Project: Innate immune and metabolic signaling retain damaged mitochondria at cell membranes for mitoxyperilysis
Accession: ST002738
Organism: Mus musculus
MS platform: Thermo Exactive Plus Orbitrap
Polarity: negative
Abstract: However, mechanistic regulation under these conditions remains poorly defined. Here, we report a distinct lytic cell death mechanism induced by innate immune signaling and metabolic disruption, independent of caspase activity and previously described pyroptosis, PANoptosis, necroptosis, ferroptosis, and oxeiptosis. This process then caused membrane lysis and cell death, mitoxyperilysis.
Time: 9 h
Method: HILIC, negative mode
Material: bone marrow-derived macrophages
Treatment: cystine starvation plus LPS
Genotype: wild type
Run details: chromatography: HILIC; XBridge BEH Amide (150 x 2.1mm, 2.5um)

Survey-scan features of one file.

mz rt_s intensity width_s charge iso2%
134.895 15 9.5e4 33 - -
99.926 33 6.4e4 18 - -
146.966 35 4.5e4 30 - -
84.009 46 4.2e4 68 - -
99.926 56 4.7e4 15 - -
118.927 58 1.6e5 33 - -
99.926 66 5.1e4 13 - -
99.925 76 4.0e4 10 - -
118.927 96 1.1e5 30 - -
173.949 117 4.3e4 124 - -
99.926 117 4.3e4 20 - -
146.966 122 1.0e5 79 - -
119.947 122 5.2e4 129 - -
411.087 129 7.7e5 13 1 4
161.024 129 3.8e5 13 1 -
280.952 129 2.2e5 10 - -
299.942 129 8.9e4 8 - -
105.989 132 6.5e5 10 - -
98.949 132 2.7e5 10 - -
239.067 132 2.5e5 13 1 3
557.161 132 1.1e5 13 1 7
100.946 132 7.5e4 10 - -
278.076 132 4.4e4 10 2 -
231.033 132 3.9e4 15 - -
435.957 134 3.9e5 10 - -
215.038 134 3.8e5 13 1 4
248.989 134 1.7e5 13 1 -
230.997 134 1.2e5 13 - -
201.023 137 6.1e5 13 1 4
349.242 137 4.0e5 10 1 -
335.226 137 3.1e5 7 1 -
146.987 137 1.4e5 13 - -
377.273 137 1.3e5 10 - -
107.050 137 1.1e5 13 - -
347.226 137 1.1e5 10 1 -
199.007 137 7.6e4 13 - -
214.072 137 7.6e4 13 - -
217.017 137 6.9e4 18 - -
363.257 137 5.3e4 10 - -
257.048 137 4.6e4 13 - -
